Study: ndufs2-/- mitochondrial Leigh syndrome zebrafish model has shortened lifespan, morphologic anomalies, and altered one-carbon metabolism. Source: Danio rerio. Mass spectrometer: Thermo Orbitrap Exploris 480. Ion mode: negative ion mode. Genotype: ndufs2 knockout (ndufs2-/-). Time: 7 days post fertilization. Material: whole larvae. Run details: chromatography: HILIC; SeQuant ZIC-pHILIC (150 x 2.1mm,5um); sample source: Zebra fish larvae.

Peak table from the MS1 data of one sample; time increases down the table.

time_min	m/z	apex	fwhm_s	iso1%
8.82	184.026	2.5e5	7	-
8.82	356.993	2.3e5	10	-
8.82	824.178	2.0e5	11	-
8.82	248.958	2.0e5	7	-
8.82	338.989	1.4e5	9	-
8.82	185.057	1.3e5	10	-
8.84	229.012	1.9e6	6	-
8.84	347.040	1.7e6	6	17
8.84	203.068	1.2e6	10	-
8.84	839.094	5.8e5	9	19
8.84	1047.344	4.9e5	14	-
8.84	959.898	3.7e5	11	-
8.84	196.023	3.5e5	9	-
8.84	110.036	3.0e5	17	-
8.84	243.043	2.9e5	9	-
8.84	222.045	2.0e5	14	-
8.84	855.068	1.9e5	7	-
8.84	270.253	1.6e5	23	-
8.86	181.015	1.7e6	11	-
8.86	628.058	8.6e5	10	-
8.86	235.076	6.7e5	11	-
8.86	85.030	6.4e5	11	-
8.86	1047.253	5.1e5	24	-
8.86	644.032	3.7e5	10	-
8.86	505.119	3.0e5	13	-
8.86	179.015	2.9e5	11	-
8.86	1047.435	2.8e5	14	-
8.86	187.025	2.7e5	36	-
8.86	202.073	2.4e5	23	-
8.86	558.077	2.4e5	10	-
8.86	139.004	1.5e5	11	-
8.86	137.025	1.2e5	20	-
8.89	171.007	1.9e6	11	-
8.89	166.015	9.0e5	6	-
8.89	193.036	6.9e5	17	-
8.89	404.061	5.7e5	6	-
8.89	231.028	4.9e5	9	-
8.89	227.044	2.8e5	10	-
8.89	342.072	2.7e5	13	-
8.89	1047.526	2.7e5	17	-
8.89	134.048	2.6e5	46	-
8.89	185.119	2.4e5	27	-
8.89	348.002	2.2e5	14	-
8.89	117.021	2.1e5	6	-
8.89	1047.162	2.0e5	10	-
8.89	1152.280	2.0e5	20	-
8.89	351.998	1.3e5	9	-
8.89	217.990	1.3e5	9	-
8.91	99.009	1.4e6	9	-
8.91	519.042	5.3e5	10	-
8.91	329.988	4.7e5	14	-
8.91	173.010	4.3e5	11	-
8.91	272.018	4.3e5	9	-
8.91	252.019	3.2e5	19	-
8.91	327.096	2.3e5	11	-
8.91	345.962	2.1e5	13	-
8.91	246.074	1.7e5	10	-
8.91	336.040	1.6e5	7	-
8.91	440.049	1.5e5	13	-
8.91	449.154	1.3e5	9	-
8.93	237.989	1.1e6	4	-
8.93	265.149	9.3e5	22	-
8.93	189.052	5.9e5	11	-
8.93	209.013	4.6e5	20	-
8.93	319.038	4.6e5	9	-
8.93	266.968	4.0e5	7	-
8.93	259.971	2.5e5	7	-
8.93	285.271	2.1e5	10	-
8.93	289.141	1.2e5	6	-
8.96	308.006	2.0e6	11	-
8.96	326.990	1.5e6	9	-
8.96	405.983	1.5e6	10	-
8.96	166.015	1.4e6	6	-
8.96	162.043	6.2e5	10	-
8.96	206.032	6.0e5	9	-
8.96	268.984	3.3e5	7	-
8.96	525.942	2.9e5	14	-
8.96	296.896	2.8e5	17	-
8.96	622.071	2.8e5	16	-
8.96	445.018	2.3e5	9	-
8.96	280.036	2.2e5	13	-
8.96	1152.079	2.1e5	39	-
8.96	267.030	1.9e5	7	-
8.96	214.892	1.8e5	16	-
8.96	318.095	1.7e5	9	-
8.96	623.920	1.6e5	9	-
8.96	215.068	1.6e5	44	-
8.96	447.940	1.4e5	16	-
8.96	170.997	1.3e5	33	-
8.96	617.019	1.3e5	6	-
8.96	262.094	1.2e5	14	-
8.98	182.013	1.5e6	9	-
8.98	178.973	1.3e6	24	-
8.98	254.914	1.2e6	20	-
8.98	198.918	1.0e6	17	-
8.98	132.947	5.8e5	14	-
8.98	122.025	5.1e5	13	-
8.98	527.906	4.7e5	11	-
8.98	253.087	4.6e5	9	-
8.98	237.008	4.0e5	7	-
8.98	178.941	3.6e5	10	-
8.98	301.153	3.4e5	9	-
8.98	239.024	3.3e5	14	-
8.98	427.965	3.2e5	14	-
8.98	503.960	2.9e5	7	-
8.98	610.801	2.3e5	7	-
8.98	160.026	2.1e5	14	-
8.98	234.914	1.6e5	6	-
8.98	412.871	1.4e5	20	-
8.98	288.997	1.3e5	14	-
8.98	534.806	1.3e5	23	-
9.01	216.929	2.1e6	9	-
9.01	512.824	1.1e6	10	-
9.01	334.881	1.1e6	14	-
9.01	158.926	1.1e6	11	-
9.01	330.880	5.4e5	17	-
9.01	398.887	3.5e5	7	-
9.01	390.901	3.3e5	7	-
9.01	428.857	3.3e5	13	-
9.01	316.870	3.0e5	10	-
9.01	135.945	1.8e5	11	-
9.01	294.928	1.7e5	7	-
9.01	443.939	1.6e5	14	-
9.01	362.051	1.6e5	10	-
9.01	296.983	1.4e5	13	-
9.01	175.947	1.3e5	16	-
9.01	202.933	1.3e5	7	-
9.01	157.015	1.2e5	30	-
9.03	314.906	1.5e6	16	-
9.03	238.895	1.1e6	9	-
9.03	412.883	8.3e5	13	-
9.03	232.903	8.0e5	14	-
9.03	300.851	6.9e5	7	-
9.03	122.907	6.0e5	9	-
9.03	236.903	5.6e5	19	-
9.03	227.998	5.3e5	13	-
9.03	202.874	5.0e5	9	-
9.03	318.862	3.7e5	9	-
9.03	191.998	3.4e5	10	-
9.03	436.829	3.2e5	17	-
9.03	190.018	2.7e5	11	-
9.03	282.840	2.3e5	6	-
9.03	244.015	2.1e5	10	-
9.03	134.944	1.9e5	14	-
9.03	203.020	1.9e5	21	-
9.03	541.916	1.7e5	11	-
9.03	286.069	1.7e5	11	-
9.03	311.170	1.7e5	31	-
9.03	242.221	1.7e5	74	-
9.03	763.193	1.4e5	16	-
9.03	510.861	1.3e5	9	-
9.05	196.895	8.2e5	19	-
9.05	289.116	7.3e5	9	16
9.05	225.056	4.4e5	10	-
9.05	257.240	2.2e5	21	-
9.05	120.013	1.9e5	13	-
9.05	271.106	1.7e5	9	-
9.08	216.929	2.1e6	9	-
9.08	439.097	1.6e6	10	17
9.08	390.039	4.8e5	10	-
9.08	482.103	3.7e5	11	-
9.08	292.062	2.6e5	10	-
9.08	445.159	1.8e5	10	-
9.08	358.003	1.8e5	11	-
9.08	452.803	1.8e5	24	-
9.08	197.013	1.7e5	16	-
9.08	387.093	1.7e5	7	-
9.08	314.994	1.5e5	16	-
9.08	532.842	1.5e5	14	-
9.08	318.878	1.5e5	26	-
9.08	190.036	1.4e5	19	-
9.08	270.216	1.4e5	39	-
9.08	266.152	1.4e5	26	-
9.10	240.019	6.2e5	10	-
9.10	172.026	5.6e5	14	-
9.10	291.030	5.5e5	11	-
9.10	314.020	4.2e5	13	-
9.10	242.992	4.1e5	10	-
9.10	325.185	3.0e5	22	-
9.10	182.010	2.2e5	13	-
9.10	261.039	2.2e5	10	-
9.10	205.036	1.5e5	16	-
9.10	517.137	1.4e5	9	-
9.10	212.093	1.3e5	23	-
9.10	548.816	1.3e5	16	-
9.13	116.072	1.6e6	29	-
9.13	103.004	1.6e6	10	-
9.13	357.060	5.7e5	9	-
9.13	261.008	5.6e5	11	-
9.13	298.070	3.2e5	10	-
9.13	415.148	1.9e5	10	-
9.13	434.865	1.8e5	26	-
9.13	267.019	1.6e5	7	-
9.13	283.269	1.6e5	14	-
9.13	264.974	1.4e5	10	-
9.13	435.120	1.3e5	11	-
9.15	629.136	1.2e6	11	21
9.15	183.007	6.3e5	10	-
9.15	102.028	4.4e5	11	-
9.15	281.046	4.2e5	13	-
9.15	364.986	2.2e5	10	-
9.15	470.059	1.7e5	16	-
9.15	489.995	1.7e5	11	-
9.15	475.031	1.5e5	7	-
9.15	96.972	1.4e5	19	-
9.15	380.946	1.3e5	14	-
9.17	135.030	1.2e6	23	-
9.17	261.073	1.0e6	13	11
9.17	112.986	7.7e5	23	-
9.17	378.982	5.6e5	14	-
9.17	519.053	4.7e5	9	-
9.17	284.948	3.2e5	7	-
9.17	352.862	1.8e5	26	-
9.17	338.989	1.8e5	9	-
9.17	478.923	1.7e5	14	-
9.17	492.933	1.4e5	7	-
9.17	227.166	1.4e5	40	-
9.17	359.050	1.3e5	19	-
9.20	387.011	1.4e6	10	7
9.20	241.012	9.5e5	10	-
9.20	549.064	5.9e5	7	19
9.20	222.008	5.9e5	9	-
9.20	408.993	4.6e5	10	-
9.20	199.002	3.0e5	10	-
9.20	476.959	2.7e5	11	-
9.20	285.272	2.5e5	17	-
9.20	394.956	2.3e5	10	-
9.20	257.240	2.2e5	11	-
9.20	350.103	1.8e5	11	-
9.20	498.941	1.6e5	11	-
9.20	418.068	1.4e5	10	-
9.20	125.025	1.3e5	23	-
9.20	514.915	1.3e5	9	-
9.22	319.044	1.4e6	11	9
9.22	130.999	4.9e5	7	-
9.22	431.041	2.8e5	7	-
9.22	401.031	2.7e5	7	-
9.22	297.020	1.6e5	7	-
9.22	237.981	1.6e5	11	-
9.22	663.050	1.6e5	14	-
9.22	424.967	1.5e5	13	-
9.22	268.988	1.4e5	10	-
9.22	139.004	1.3e5	34	-
9.22	185.009	1.3e5	9	-
9.25	506.970	1.6e5	9	-
9.25	167.002	1.3e5	9	-
9.27	673.270	2.7e5	14	-
9.27	445.581	1.9e5	13	-
9.27	450.839	1.7e5	23	-
9.29	566.051	1.3e6	9	-
9.29	304.037	7.3e5	9	-
9.29	252.974	7.3e5	9	-
9.29	238.978	6.2e5	11	-
9.29	230.992	4.0e5	10	-
9.29	336.888	2.8e5	20	-
9.29	447.064	2.5e5	9	-
9.29	523.059	1.7e5	6	-
9.29	215.018	1.6e5	6	-
9.29	268.948	1.4e5	7	-
9.29	303.084	1.3e5	10	-
9.32	184.002	1.5e6	7	-
9.32	289.018	6.6e5	7	-
9.32	309.992	3.5e5	7	-
9.32	460.115	3.4e5	9	-
9.32	290.982	2.7e5	9	-
9.32	154.997	2.7e5	9	-
9.32	223.047	2.5e5	10	-
9.32	161.007	2.5e5	9	-
9.32	196.013	2.3e5	9	-
9.32	333.028	1.6e5	10	-
9.32	241.060	1.6e5	21	-
9.32	463.038	1.3e5	6	-
9.32	153.020	1.3e5	26	-
9.32	199.098	1.2e5	44	-
9.32	173.119	1.2e5	26	-
9.34	386.970	1.5e6	9	10
9.34	573.118	5.2e5	6	-
9.34	348.026	3.4e5	10	-
9.34	387.970	2.4e5	9	-
9.34	351.038	2.3e5	11	-
9.34	257.240	1.9e5	7	-
9.34	159.011	1.9e5	7	-
9.36	133.013	1.6e6	10	-
9.36	349.023	8.5e5	14	-
9.36	685.008	6.1e5	9	-
9.36	133.019	3.0e5	9	-
9.36	271.229	2.1e5	46	-
9.36	611.146	1.9e5	27	-
9.36	706.990	1.6e5	7	-
9.36	782.986	1.4e5	7	-
9.36	315.959	1.3e5	13	-
9.36	1151.979	1.3e5	17	-
9.36	319.012	1.2e5	10	-
9.39	587.031	9.0e5	9	15
9.39	254.982	5.8e5	6	-
9.39	603.005	3.9e5	9	-
9.39	345.064	3.6e5	14	-
9.39	285.074	2.7e5	9	-
9.39	331.079	1.8e5	7	-
9.39	274.003	1.5e5	7	-
9.41	535.038	5.5e5	13	-
9.41	443.125	5.4e5	10	23
9.41	322.045	4.3e5	11	-
9.41	194.997	4.1e5	14	-
9.41	378.982	3.7e5	6	-
9.41	434.125	3.1e5	9	-
9.41	362.051	3.0e5	11	-
9.41	274.142	1.8e5	7	-
9.41	574.120	1.7e5	6	-
9.44	165.020	2.2e6	21	-
9.44	357.000	1.2e6	9	-
9.44	182.997	8.8e5	9	-
9.44	536.070	8.7e5	9	17
9.44	625.949	4.6e5	16	-
9.44	314.966	4.1e5	9	-
9.44	316.955	3.9e5	13	-
9.44	480.983	2.3e5	11	-
9.44	338.067	1.8e5	34	-
9.44	169.087	1.3e5	33	-
9.46	506.986	1.5e6	7	-
9.46	236.989	9.4e5	13	-
9.46	134.047	4.5e5	9	-
9.46	788.002	4.0e5	11	-
9.46	723.914	3.9e5	9	-
9.46	590.977	2.6e5	14	-
9.46	393.045	2.5e5	7	-
9.46	341.026	2.3e5	6	-
9.46	171.020	2.0e5	241	-
9.46	416.967	1.9e5	7	-
9.46	159.067	1.9e5	66	-
9.46	141.020	1.5e5	65	-
9.46	643.027	1.3e5	6	-
9.48	116.072	1.6e6	66	-
9.48	519.053	1.5e6	7	14
9.48	546.504	1.3e6	9	41
9.48	168.991	6.3e5	10	-
9.48	119.035	6.2e5	416	-
9.48	199.002	4.7e5	9	-
9.48	661.981	2.3e5	7	-
9.48	235.992	1.5e5	16	-
9.51	787.990	2.2e6	9	30
9.51	766.020	1.2e6	9	-
9.51	657.974	8.4e5	7	70
9.51	467.045	4.5e5	7	-
9.51	281.965	3.8e5	10	-
9.51	587.994	3.8e5	13	-
9.51	393.992	3.6e5	9	-
9.51	111.020	2.7e5	100	-
9.51	199.171	2.4e5	40	-
9.51	809.971	1.7e5	6	-
9.53	393.491	2.0e6	7	-
9.53	285.481	2.0e6	13	-
9.53	590.981	1.3e6	14	-
9.53	282.463	1.3e6	13	-
9.53	576.948	1.2e6	16	49
9.53	565.963	1.0e6	12	-
9.53	646.989	1.0e6	9	61
9.53	253.218	6.4e5	347	-
9.53	587.963	5.0e5	10	-
9.53	539.949	4.7e5	14	-
9.53	394.902	4.2e5	10	-
9.53	584.937	4.1e5	9	-
9.53	314.020	3.9e5	10	-
9.53	367.487	3.7e5	9	-
9.53	546.937	3.5e5	10	-
9.53	911.472	3.5e5	10	131
9.53	312.965	3.3e5	10	-
9.53	603.966	2.7e5	16	-
9.53	573.965	2.6e5	17	-
9.53	275.089	2.6e5	10	-
9.53	668.979	2.4e5	16	-
9.53	158.924	2.3e5	16	-
9.53	241.182	2.2e5	9	-
9.53	508.991	2.1e5	14	-
9.53	213.150	1.9e5	16	-
9.53	257.240	1.9e5	21	-
9.53	308.000	1.8e5	9	-
9.53	618.933	1.7e5	16	-
9.53	349.055	1.7e5	10	-
9.53	220.996	1.6e5	13	-
9.53	159.103	1.5e5	27	-
9.56	311.470	1.8e6	13	-
9.56	609.962	1.4e6	20	16
9.56	563.936	8.5e5	10	-
9.56	789.947	7.6e5	10	-
9.56	334.482	7.5e5	10	-
9.56	134.018	7.3e5	13	-
9.56	301.977	7.2e5	7	-
9.56	126.031	5.4e5	300	-
9.56	466.003	4.7e5	14	-
9.56	508.014	4.4e5	12	-
9.56	252.993	4.0e5	12	-
9.56	543.937	3.9e5	9	-
9.56	86.829	3.3e5	6	-
9.56	532.450	3.1e5	9	-
9.56	641.914	3.1e5	16	-
9.56	238.982	3.0e5	14	-
9.56	154.983	2.9e5	6	-
9.56	735.982	2.9e5	7	-
9.56	565.933	2.9e5	9	-
